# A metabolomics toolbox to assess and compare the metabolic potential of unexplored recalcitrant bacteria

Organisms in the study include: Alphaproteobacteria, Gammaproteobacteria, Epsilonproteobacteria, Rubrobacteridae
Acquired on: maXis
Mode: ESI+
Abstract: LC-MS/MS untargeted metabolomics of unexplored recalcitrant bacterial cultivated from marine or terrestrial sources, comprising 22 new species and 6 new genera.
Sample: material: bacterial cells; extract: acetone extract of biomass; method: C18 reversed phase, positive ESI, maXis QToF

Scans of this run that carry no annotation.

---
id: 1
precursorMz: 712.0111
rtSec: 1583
mz_array: [69.0699, 81.0699, 83.0856, 95.0860, 265.2535, 309.2797, 310.2831, 709.9680, 712.0117]
intensity_array: [46, 44, 50, 34, 33, 1000, 230, 30, 56]

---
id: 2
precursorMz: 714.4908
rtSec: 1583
mz_array: [309.2796, 310.2833, 714.4904]
intensity_array: [59, 16, 1000]

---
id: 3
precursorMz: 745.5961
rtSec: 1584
mz_array: [714.4900, 714.9921, 715.4948, 745.5961]
intensity_array: [131, 89, 29, 1000]

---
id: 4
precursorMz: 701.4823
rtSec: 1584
mz_array: [226.9533, 283.2630, 309.2800, 420.2166, 701.4830]
intensity_array: [9, 21, 17, 14, 1000]

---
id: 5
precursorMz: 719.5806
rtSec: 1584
mz_array: [115.0869, 309.2780, 716.9966, 719.5806]
intensity_array: [23, 25, 41, 1000]

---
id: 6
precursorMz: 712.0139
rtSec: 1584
mz_array: [69.0700, 81.0699, 83.0859, 95.0861, 309.2802, 310.2831, 709.4697, 709.9711, 710.4702, 712.0131]
intensity_array: [38, 32, 44, 50, 1000, 193, 35, 45, 35, 53]

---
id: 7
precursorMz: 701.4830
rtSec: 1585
mz_array: [226.9537, 283.2648, 309.2793, 420.2165, 701.4825]
intensity_array: [8, 21, 22, 18, 1000]

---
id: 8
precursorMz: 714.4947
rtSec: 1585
mz_array: [309.2797, 310.2827, 714.4900]
intensity_array: [48, 12, 1000]

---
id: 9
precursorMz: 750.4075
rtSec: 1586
mz_array: [219.0941, 331.1455, 471.1507, 709.3802, 710.3847, 711.3824, 712.3840, 714.4894, 714.9911, 715.4923, 715.9948, 716.4960, 747.6017, 748.6057]
intensity_array: [84, 67, 89, 455, 214, 231, 62, 1000, 856, 413, 150, 36, 139, 89]

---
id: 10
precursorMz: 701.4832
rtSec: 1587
mz_array: [226.9508, 283.2641, 309.2799, 420.2163, 701.4814]
intensity_array: [9, 20, 19, 19, 1000]

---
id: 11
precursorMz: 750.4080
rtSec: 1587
mz_array: [147.1166, 219.0940, 299.0247, 331.1449, 471.1519, 709.3804, 710.3829, 711.3802, 712.3820, 714.4891, 714.9897, 715.4924, 715.9939, 747.6008]
intensity_array: [78, 214, 84, 162, 144, 1000, 337, 387, 162, 895, 749, 314, 152, 86]

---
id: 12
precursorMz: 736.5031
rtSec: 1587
mz_array: [309.2780, 701.4818, 701.9843, 702.4841, 736.5026]
intensity_array: [61, 336, 184, 117, 1000]

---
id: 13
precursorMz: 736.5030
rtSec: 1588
mz_array: [309.2779, 701.4808, 701.9824, 702.4836, 736.5017]
intensity_array: [29, 121, 85, 40, 1000]

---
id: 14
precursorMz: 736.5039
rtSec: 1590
mz_array: [309.2800, 310.2814, 701.4827, 701.9854, 736.5036]
intensity_array: [38, 12, 20, 17, 1000]

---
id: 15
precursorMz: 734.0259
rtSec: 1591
mz_array: [309.2798, 310.2826, 701.4854, 701.9858, 734.0251]
intensity_array: [1000, 326, 176, 132, 139]

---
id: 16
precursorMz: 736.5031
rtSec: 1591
mz_array: [309.2800, 310.2824, 701.9828, 734.5291, 736.5029]
intensity_array: [45, 13, 6, 6, 1000]

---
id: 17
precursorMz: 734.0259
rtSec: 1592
mz_array: [309.2804, 310.2829, 701.4843, 734.0261]
intensity_array: [1000, 172, 72, 78]

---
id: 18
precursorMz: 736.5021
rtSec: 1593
mz_array: [309.2791, 310.2825, 736.5024]
intensity_array: [49, 13, 1000]

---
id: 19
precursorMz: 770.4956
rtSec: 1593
mz_array: [420.2162, 702.4711, 703.4752, 704.4739, 736.5034, 737.0040, 737.5054, 738.0059, 738.5114]
intensity_array: [50, 224, 89, 34, 1000, 807, 423, 141, 41]

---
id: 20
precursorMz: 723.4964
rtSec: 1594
mz_array: [723.4944, 723.9962]
intensity_array: [1000, 821]

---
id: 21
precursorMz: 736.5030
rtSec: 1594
mz_array: [309.2799, 310.2831, 736.5035]
intensity_array: [56, 20, 1000]

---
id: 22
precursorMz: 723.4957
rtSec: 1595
mz_array: [283.2643, 723.4954]
intensity_array: [22, 1000]

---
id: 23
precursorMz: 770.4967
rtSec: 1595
mz_array: [420.2155, 702.4713, 703.4734, 736.5026, 737.0045, 737.5052, 738.0060]
intensity_array: [60, 137, 65, 1000, 788, 354, 143]

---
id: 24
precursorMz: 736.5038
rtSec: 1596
mz_array: [309.2797, 310.2828, 736.5021]
intensity_array: [60, 18, 1000]

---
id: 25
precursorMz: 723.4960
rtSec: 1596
mz_array: [283.2646, 309.2797, 723.4949]
intensity_array: [19, 26, 1000]

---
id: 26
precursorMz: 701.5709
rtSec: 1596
mz_array: [226.9518, 420.2156, 631.4689, 632.4708, 701.5692]
intensity_array: [44, 42, 39, 41, 1000]

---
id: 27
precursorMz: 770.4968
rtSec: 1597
mz_array: [420.2145, 702.4713, 703.4741, 736.5018, 737.0036, 737.5054, 738.0068, 738.5077]
intensity_array: [33, 110, 57, 1000, 857, 439, 121, 30]

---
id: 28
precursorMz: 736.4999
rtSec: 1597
mz_array: [309.2792, 310.2827, 736.5017]
intensity_array: [73, 18, 1000]

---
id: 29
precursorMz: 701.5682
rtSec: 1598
mz_array: [226.9512, 420.2143, 631.4648, 632.4695, 701.5694]
intensity_array: [20, 25, 32, 33, 1000]

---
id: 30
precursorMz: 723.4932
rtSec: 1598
mz_array: [283.2647, 309.2804, 723.4941]
intensity_array: [25, 16, 1000]

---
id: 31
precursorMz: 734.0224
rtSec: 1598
mz_array: [69.0696, 83.0855, 95.0857, 97.1013, 309.2794, 310.2828, 731.9816, 732.4846, 734.0247]
intensity_array: [59, 44, 43, 36, 1000, 205, 48, 51, 81]

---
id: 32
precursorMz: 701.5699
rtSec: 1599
mz_array: [226.9517, 420.2151, 631.4654, 632.4661, 701.5688]
intensity_array: [18, 15, 26, 12, 1000]

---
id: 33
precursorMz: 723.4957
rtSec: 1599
mz_array: [283.2634, 309.2799, 723.4946]
intensity_array: [17, 15, 1000]

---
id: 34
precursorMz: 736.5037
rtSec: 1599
mz_array: [309.2794, 310.2835, 736.5026]
intensity_array: [46, 11, 1000]

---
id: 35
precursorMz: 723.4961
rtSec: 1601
mz_array: [283.2635, 309.2803, 723.4951]
intensity_array: [24, 17, 1000]

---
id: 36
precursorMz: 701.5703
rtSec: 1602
mz_array: [137.0688, 226.9519, 420.2170, 631.4656, 701.5696]
intensity_array: [5, 6, 15, 7, 1000]

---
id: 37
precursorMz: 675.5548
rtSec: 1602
mz_array: [115.0865, 265.9633, 675.5545]
intensity_array: [30, 43, 1000]

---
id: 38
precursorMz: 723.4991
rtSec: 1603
mz_array: [283.2638, 309.2791, 723.4955]
intensity_array: [19, 17, 1000]

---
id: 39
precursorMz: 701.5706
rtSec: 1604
mz_array: [226.9518, 420.2155, 701.5696]
intensity_array: [6, 12, 1000]

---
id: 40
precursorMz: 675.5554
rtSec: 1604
mz_array: [70.0653, 115.0863, 265.9621, 377.3169, 675.5532]
intensity_array: [47, 41, 65, 40, 1000]

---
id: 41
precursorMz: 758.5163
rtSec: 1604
mz_array: [309.2786, 723.4943, 723.9963, 758.5156]
intensity_array: [40, 63, 67, 1000]

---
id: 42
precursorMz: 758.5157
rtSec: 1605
mz_array: [309.2801, 723.4913, 723.9929, 758.5158]
intensity_array: [42, 42, 26, 1000]

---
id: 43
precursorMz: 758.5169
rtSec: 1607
mz_array: [309.2804, 310.2839, 758.5164]
intensity_array: [42, 14, 1000]

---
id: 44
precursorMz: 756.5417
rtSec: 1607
mz_array: [309.2799, 310.2832]
intensity_array: [1000, 213]

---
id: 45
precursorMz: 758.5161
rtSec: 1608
mz_array: [309.2797, 310.2841, 758.5156]
intensity_array: [54, 17, 1000]

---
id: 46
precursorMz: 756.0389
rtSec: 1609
mz_array: [309.2789, 310.2819, 756.0369]
intensity_array: [1000, 202, 129]

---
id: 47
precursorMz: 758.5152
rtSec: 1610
mz_array: [309.2797, 310.2819, 758.5165]
intensity_array: [51, 14, 1000]

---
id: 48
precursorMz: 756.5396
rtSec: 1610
mz_array: [69.0696, 95.0856, 309.2794, 310.2825, 756.5391]
intensity_array: [92, 63, 1000, 246, 113]

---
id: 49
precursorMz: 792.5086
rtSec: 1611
mz_array: [758.5162, 759.0178, 759.5182, 760.0201]
intensity_array: [1000, 889, 458, 152]

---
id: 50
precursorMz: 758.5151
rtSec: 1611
mz_array: [309.2795, 310.2838, 756.5421, 758.5168]
intensity_array: [52, 15, 7, 1000]

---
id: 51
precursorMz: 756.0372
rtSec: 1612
mz_array: [81.0701, 97.1017, 309.2793, 310.2827, 756.0385]
intensity_array: [62, 46, 1000, 218, 113]

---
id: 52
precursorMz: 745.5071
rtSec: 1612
mz_array: [283.2638, 676.4572, 745.5067]
intensity_array: [42, 40, 1000]

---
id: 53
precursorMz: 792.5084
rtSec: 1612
mz_array: [758.5150, 759.0165, 759.5203, 760.0189]
intensity_array: [1000, 910, 429, 164]

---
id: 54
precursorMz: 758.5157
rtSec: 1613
mz_array: [309.2799, 310.2831, 758.5165]
intensity_array: [62, 17, 1000]

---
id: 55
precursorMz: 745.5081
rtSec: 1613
mz_array: [283.2633, 676.4561, 745.5081]
intensity_array: [25, 28, 1000]

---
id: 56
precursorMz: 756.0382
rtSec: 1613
mz_array: [81.0702, 83.0858, 95.0859, 271.1518, 309.2795, 310.2826, 753.9998, 756.0365]
intensity_array: [39, 40, 65, 42, 1000, 220, 37, 115]

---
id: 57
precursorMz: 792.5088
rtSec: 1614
mz_array: [758.5151, 759.0165, 759.5179, 760.0222, 760.5203]
intensity_array: [1000, 897, 382, 149, 41]

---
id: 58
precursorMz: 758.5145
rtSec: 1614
mz_array: [309.2792, 310.2829, 756.5422, 758.5154]
intensity_array: [51, 14, 5, 1000]

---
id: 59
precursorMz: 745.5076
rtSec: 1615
mz_array: [283.2639, 309.2779, 676.4597, 745.5079]
intensity_array: [23, 23, 25, 1000]

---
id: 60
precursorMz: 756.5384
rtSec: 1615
mz_array: [69.0703, 309.2794, 310.2825, 756.5402]
intensity_array: [43, 1000, 224, 111]

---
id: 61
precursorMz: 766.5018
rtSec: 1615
mz_array: [420.2160, 702.4726, 766.5029]
intensity_array: [69, 126, 1000]

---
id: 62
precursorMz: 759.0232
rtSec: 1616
mz_array: [309.2800, 310.2843, 759.0188]
intensity_array: [29, 11, 1000]

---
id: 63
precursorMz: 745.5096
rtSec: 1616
mz_array: [283.2655, 309.2806, 676.4561, 745.5079]
intensity_array: [21, 19, 20, 1000]

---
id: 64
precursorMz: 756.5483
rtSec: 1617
mz_array: [309.2798, 310.2829]
intensity_array: [1000, 223]

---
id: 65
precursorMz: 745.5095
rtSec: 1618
mz_array: [283.2651, 309.2790, 676.4587, 745.5085]
intensity_array: [25, 18, 15, 1000]

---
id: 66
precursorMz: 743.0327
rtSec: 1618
mz_array: [265.9634, 283.2638, 309.2805, 676.4559]
intensity_array: [494, 1000, 638, 662]

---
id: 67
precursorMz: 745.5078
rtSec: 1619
mz_array: [283.2644, 309.2793, 676.4583, 745.5087]
intensity_array: [21, 26, 19, 1000]

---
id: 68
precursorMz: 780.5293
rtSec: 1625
mz_array: [265.9634, 309.2797, 780.5281]
intensity_array: [20, 48, 1000]

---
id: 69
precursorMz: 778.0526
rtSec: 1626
mz_array: [309.2796, 310.2830, 775.6591]
intensity_array: [1000, 302, 288]

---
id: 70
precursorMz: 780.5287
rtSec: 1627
mz_array: [265.9640, 309.2796, 310.2840, 780.5290]
intensity_array: [13, 53, 13, 1000]

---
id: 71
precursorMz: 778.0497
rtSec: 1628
mz_array: [309.2787, 310.2833]
intensity_array: [1000, 167]

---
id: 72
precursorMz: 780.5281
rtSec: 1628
mz_array: [309.2797, 310.2834, 778.5532, 780.5295]
intensity_array: [48, 14, 9, 1000]

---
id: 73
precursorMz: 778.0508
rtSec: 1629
mz_array: [309.2792, 310.2823, 778.0546]
intensity_array: [1000, 187, 164]

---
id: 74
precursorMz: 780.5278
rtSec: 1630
mz_array: [309.2790, 310.2832, 778.0469, 778.5549, 780.5283]
intensity_array: [52, 11, 9, 6, 1000]

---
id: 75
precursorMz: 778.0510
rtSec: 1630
mz_array: [309.2791, 310.2822, 778.0522]
intensity_array: [1000, 283, 239]

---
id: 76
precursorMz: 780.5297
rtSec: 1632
mz_array: [309.2799, 310.2829, 778.0459, 778.5534, 780.5287]
intensity_array: [52, 15, 6, 6, 1000]

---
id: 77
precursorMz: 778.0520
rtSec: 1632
mz_array: [83.0853, 309.2795, 310.2824, 778.0499]
intensity_array: [97, 1000, 222, 199]

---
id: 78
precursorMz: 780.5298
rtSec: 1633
mz_array: [265.9630, 309.2800, 310.2835, 778.0460, 778.5560, 780.5291]
intensity_array: [6, 62, 14, 6, 8, 1000]

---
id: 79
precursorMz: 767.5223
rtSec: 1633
mz_array: [226.9519, 420.2145, 702.4732, 703.4717, 767.5208]
intensity_array: [35, 41, 152, 44, 1000]

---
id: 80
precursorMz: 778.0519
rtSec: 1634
mz_array: [69.0704, 309.2790, 310.2830, 778.0522]
intensity_array: [85, 1000, 210, 144]

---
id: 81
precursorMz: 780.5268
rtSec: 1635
mz_array: [309.2795, 310.2821, 778.0475, 778.5538, 780.5290]
intensity_array: [62, 12, 6, 8, 1000]

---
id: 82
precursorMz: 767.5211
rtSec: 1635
mz_array: [420.2165, 702.4722, 767.5216]
intensity_array: [53, 105, 1000]

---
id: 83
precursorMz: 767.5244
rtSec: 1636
mz_array: [420.2168, 702.4708, 703.4748, 767.5208]
intensity_array: [37, 95, 28, 1000]

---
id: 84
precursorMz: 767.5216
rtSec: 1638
mz_array: [283.2630, 420.2172, 702.4707, 703.4761, 765.6334, 767.5206]
intensity_array: [26, 57, 101, 29, 26, 1000]

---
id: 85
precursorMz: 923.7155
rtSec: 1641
mz_array: [90.9768, 158.9633, 226.9508, 923.7156]
intensity_array: [44, 29, 50, 1000]

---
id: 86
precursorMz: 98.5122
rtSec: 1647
mz_array: [55.9341, 57.9347, 72.9369, 77.9988, 78.9992, 81.9375, 82.9965, 87.0041, 88.0044, 89.0023, 96.0094, 97.0098]
intensity_array: [81, 61, 319, 334, 65, 202, 140, 1000, 199, 42, 212, 193]

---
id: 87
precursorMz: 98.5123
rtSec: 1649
mz_array: [57.9350, 68.9936, 72.9372, 77.9988, 78.9992, 81.9374, 82.9967, 86.0066, 87.0040, 88.0042, 89.0022, 96.0098, 97.0098]
intensity_array: [38, 42, 292, 377, 49, 159, 170, 50, 1000, 154, 51, 181, 121]

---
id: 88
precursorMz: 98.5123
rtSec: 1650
mz_array: [55.9343, 57.9347, 68.9935, 72.9370, 77.9988, 78.9988, 81.9374, 82.9966, 86.0066, 87.0041, 88.0043, 89.0022, 96.0097, 97.0099]
intensity_array: [39, 36, 48, 282, 359, 58, 164, 199, 73, 1000, 165, 45, 240, 88]

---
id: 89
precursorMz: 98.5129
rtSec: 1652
mz_array: [55.9342, 57.9344, 68.9933, 72.9371, 77.9988, 78.9987, 81.9375, 82.9965, 87.0042, 88.0042, 90.9480, 96.0099, 97.0100]
intensity_array: [81, 39, 63, 421, 439, 48, 194, 135, 1000, 119, 32, 215, 85]

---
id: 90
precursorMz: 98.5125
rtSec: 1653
mz_array: [55.9346, 68.9935, 72.9371, 77.9988, 81.9374, 82.9966, 86.0065, 87.0041, 88.0043, 96.0097, 97.0100]
intensity_array: [50, 53, 247, 390, 151, 197, 37, 1000, 67, 182, 55]

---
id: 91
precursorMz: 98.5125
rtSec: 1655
mz_array: [55.9346, 68.9936, 72.9372, 77.9987, 78.9994, 81.9376, 82.9968, 86.0064, 87.0042, 88.0048, 96.0098, 97.0100]
intensity_array: [32, 50, 291, 406, 33, 150, 177, 33, 1000, 72, 181, 67]
